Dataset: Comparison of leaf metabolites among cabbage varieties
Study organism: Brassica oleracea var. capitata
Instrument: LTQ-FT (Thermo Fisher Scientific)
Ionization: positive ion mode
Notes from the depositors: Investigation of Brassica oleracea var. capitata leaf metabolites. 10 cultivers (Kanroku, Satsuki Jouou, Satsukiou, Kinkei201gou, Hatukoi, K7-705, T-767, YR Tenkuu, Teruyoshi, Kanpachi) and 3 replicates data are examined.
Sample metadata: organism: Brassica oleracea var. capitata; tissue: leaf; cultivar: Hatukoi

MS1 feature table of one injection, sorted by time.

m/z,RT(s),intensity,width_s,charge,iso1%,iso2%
826.560,3230,1.8e4,114,-,-,-
641.271,3230,1.1e4,25,-,-,-
852.248,3230,1.1e4,20,-,-,-
728.366,3230,9.2e3,39,-,-,-
1134.746,3230,8.4e3,16,-,-,-
818.915,3232,1.1e4,19,-,-,-
1153.658,3232,7.9e3,16,-,-,-
309.997,3233,2.3e4,24,-,-,-
824.544,3233,1.8e4,84,-,-,-
871.621,3233,1.1e4,33,-,-,-
1090.520,3233,7.6e3,11,-,-,-
1124.797,3235,8.7e3,22,-,-,-
1123.508,3235,8.0e3,16,-,-,-
703.213,3236,1.1e4,52,-,-,-
829.580,3238,1.1e4,14,-,-,-
1101.766,3238,8.9e3,20,-,-,-
380.037,3240,2.2e4,14,-,-,-
235.165,3240,1.4e4,28,-,-,-
1101.634,3240,9.8e3,32,-,-,-
271.188,3240,9.0e3,9,-,-,-
308.000,3241,3.6e4,19,-,-,-
359.739,3241,1.1e4,9,-,-,-
803.564,3241,1.0e4,25,-,-,-
726.344,3241,7.6e3,22,-,-,-
726.333,3244,9.3e3,21,-,-,-
1153.155,3244,9.0e3,22,-,-,-
724.477,3244,7.7e3,55,-,-,-
1124.539,3246,1.7e4,41,-,-,-
924.273,3246,9.0e3,35,-,-,-
802.560,3247,2.5e4,86,-,-,-
266.233,3247,1.4e4,77,-,-,-
539.618,3249,1.1e4,11,-,-,-
359.752,3249,9.6e3,14,-,-,-
871.524,3251,2.1e4,122,1,65,-
1318.758,3251,1.2e4,17,-,-,-
359.742,3251,1.2e4,21,-,-,-
872.556,3251,1.1e4,9,-,-,-
811.377,3251,8.1e3,73,-,-,-
1088.521,3252,1.2e4,33,-,-,-
766.509,3252,1.1e4,28,-,-,-
223.464,3252,9.0e3,11,-,-,-
382.029,3254,2.8e4,9,-,-,-
1321.777,3254,1.2e4,8,-,-,-
749.520,3254,1.1e4,19,-,-,-
687.496,3254,1.1e4,32,-,-,-
780.566,3254,8.0e3,14,-,-,-
766.547,3255,6.1e4,28,1,59,16
587.467,3255,2.5e4,24,1,43,-
771.503,3255,1.8e4,21,-,-,-
309.997,3257,2.4e4,11,-,-,-
540.447,3257,1.3e4,55,-,-,-
716.568,3257,1.2e4,9,-,-,-
1126.546,3257,7.9e3,21,-,-,-
818.914,3258,1.1e4,33,-,-,-
1065.639,3258,7.9e3,6,-,-,-
308.000,3262,3.1e4,17,-,-,-
378.018,3262,1.3e4,27,-,-,-
843.676,3263,2.4e4,57,-,-,-
282.279,3263,2.2e4,14,-,-,-
728.366,3263,8.5e3,11,-,-,-
926.585,3265,1.6e4,21,-,-,-
612.208,3265,1.2e4,29,-,-,-
643.587,3265,1.0e4,10,-,-,-
539.624,3266,1.2e4,27,-,-,-
766.532,3266,1.1e4,32,-,-,-
874.584,3266,9.2e3,46,-,-,-
237.187,3266,8.7e3,27,-,-,-
496.421,3268,1.1e4,14,-,-,-
844.689,3270,1.7e4,70,-,-,-
803.564,3270,1.0e4,29,-,-,-
733.478,3270,9.6e3,19,-,-,-
740.523,3270,7.6e3,11,-,-,-
927.588,3271,9.9e3,8,-,-,-
988.652,3271,9.1e3,24,-,-,-
1139.692,3271,7.9e3,16,-,-,-
1118.764,3273,1.0e4,27,1,47,-
886.557,3273,9.3e3,34,-,-,-
842.673,3274,4.6e4,56,-,-,-
352.259,3274,9.5e3,27,-,-,-
1062.508,3276,1.6e4,22,-,-,-
378.018,3276,1.3e4,13,-,-,-
919.655,3276,9.4e3,29,-,-,-
687.496,3276,9.3e3,26,-,-,-
600.412,3276,8.6e3,11,-,-,-
998.290,3276,8.1e3,51,-,-,-
1124.721,3278,4.1e4,13,-,-,-
266.232,3278,1.2e4,10,-,-,-
235.165,3278,1.1e4,22,-,-,-
844.673,3278,8.3e3,53,-,-,-
851.253,3279,1.1e4,30,-,-,-
1121.732,3279,1.1e4,71,-,-,-
381.040,3279,8.2e3,10,-,-,-
1134.746,3281,1.0e4,46,-,-,-
628.500,3281,8.9e3,32,-,-,-
309.998,3282,2.5e4,24,-,-,-
1495.819,3282,1.3e4,56,-,-,-
845.692,3282,1.3e4,60,-,-,-
1316.743,3282,1.0e4,64,-,-,-
1372.381,3282,8.3e3,21,-,-,-
1443.404,3284,1.1e4,29,-,-,-
829.580,3284,9.3e3,10,-,-,-
777.233,3284,8.0e3,29,-,-,-
1370.382,3286,1.3e4,43,-,-,-
1060.512,3287,1.3e4,24,-,-,-
1295.768,3287,1.1e4,29,-,-,-
825.547,3287,9.1e3,11,-,-,-
1218.777,3289,2.0e4,56,-,-,-
733.478,3289,1.1e4,16,-,-,-
939.602,3289,8.5e3,13,-,-,-
997.766,3290,9.9e3,6,-,-,-
935.651,3290,9.0e3,16,-,-,-
742.539,3290,8.9e3,13,-,-,-
1445.404,3292,9.7e3,19,-,-,-
1115.731,3292,8.2e3,14,-,-,-
1124.795,3292,7.9e3,13,-,-,-
871.552,3294,1.5e4,10,-,-,-
1039.489,3295,1.3e4,10,-,-,-
266.233,3295,1.2e4,18,-,-,-
540.446,3295,1.2e4,8,-,-,-
1371.381,3295,1.1e4,37,-,-,-
1146.756,3295,8.3e3,29,-,-,-
684.203,3295,7.6e3,11,-,-,-
897.628,3297,4.5e4,11,1,59,-
828.576,3297,1.8e4,20,-,-,-
934.648,3297,1.5e4,21,-,-,-
235.165,3297,8.1e3,6,-,-,-
236.182,3302,3.6e4,67,-,-,-
469.354,3302,3.4e4,50,-,-,-
470.357,3302,2.8e4,7,-,-,-
539.617,3302,1.8e4,16,-,-,-
236.177,3302,1.3e4,21,-,-,-
1101.630,3304,4.4e4,24,-,-,-
379.034,3304,3.4e4,11,-,-,-
1362.770,3304,3.3e4,15,-,-,-
579.271,3304,3.1e4,14,-,-,-
657.266,3304,2.6e4,19,-,-,-
541.273,3304,2.3e4,8,-,-,-
539.628,3304,2.0e4,21,-,-,-
380.026,3305,5.5e4,6,-,-,-
377.032,3305,2.1e4,19,-,-,-
640.288,3307,2.6e4,23,-,-,-
818.396,3308,2.1e4,19,-,-,-
1495.817,3308,2.1e4,23,-,-,-
378.049,3308,1.5e4,13,-,-,-
1114.555,3310,6.1e4,19,2,117,-
811.441,3310,3.2e4,44,-,-,-
810.957,3310,3.2e4,49,2,59,-
540.957,3310,3.1e4,14,-,-,-
1104.709,3310,3.0e4,23,-,-,-
570.326,3310,2.9e4,16,-,-,-
1102.636,3310,2.5e4,34,-,-,-
609.314,3310,2.5e4,24,-,-,-
1101.770,3310,1.7e4,40,-,-,-
535.272,3310,1.7e4,15,-,-,-
819.918,3310,1.3e4,15,-,-,-
641.271,3311,5.2e4,43,-,-,-
834.410,3311,4.7e4,16,2,61,-
626.280,3311,4.4e4,18,-,-,-
540.605,3311,4.3e4,11,-,-,-
1081.225,3311,3.4e4,10,-,-,-
552.356,3311,3.0e4,15,-,-,-
1080.222,3311,2.7e4,16,3,159,-
1115.024,3311,2.3e4,12,-,-,-
235.185,3311,2.1e4,9,-,-,-
546.614,3311,2.1e4,16,-,-,-
1361.212,3311,2.0e4,9,1,48,-
309.986,3311,2.0e4,15,-,-,-
379.046,3311,1.3e4,19,-,-,-
810.978,3311,1.2e4,19,-,-,-
1118.689,3311,1.0e4,9,-,-,-
313.992,3313,2.2e4,21,-,-,-
608.267,3313,1.9e4,25,-,-,-
818.369,3313,1.5e4,57,-,-,-
312.998,3316,4.7e4,12,-,-,-
267.951,3316,3.1e4,7,-,-,-
1253.535,3316,9.8e3,12,-,-,-
311.992,3317,3.2e4,32,-,-,-
308.997,3319,1.4e4,34,-,-,-
1123.053,3323,9.0e3,15,-,-,-
379.034,3324,9.4e3,7,-,-,-
609.230,3326,2.2e4,13,-,-,-
818.397,3326,2.2e4,20,2,77,-
540.931,3326,1.0e4,15,-,-,-
378.029,3327,1.4e4,16,-,-,-
1102.618,3329,2.2e4,39,-,-,-
309.986,3330,1.7e4,17,-,-,-
641.289,3330,9.4e3,25,-,-,-
811.902,3332,3.1e4,26,2,83,-
1123.599,3332,2.2e4,23,-,-,-
570.827,3332,2.1e4,44,-,-,-
1495.803,3332,1.7e4,15,-,-,-
556.608,3332,1.2e4,15,-,-,-
1336.877,3333,8.2e3,45,-,-,-
610.273,3335,4.6e4,13,1,36,-
311.992,3335,3.5e4,9,-,-,-
818.873,3335,1.3e4,37,-,-,-
642.275,3335,1.3e4,40,-,-,-
267.946,3335,1.2e4,7,-,-,-
223.467,3335,1.0e4,16,-,-,-
812.381,3335,9.0e3,12,-,-,-
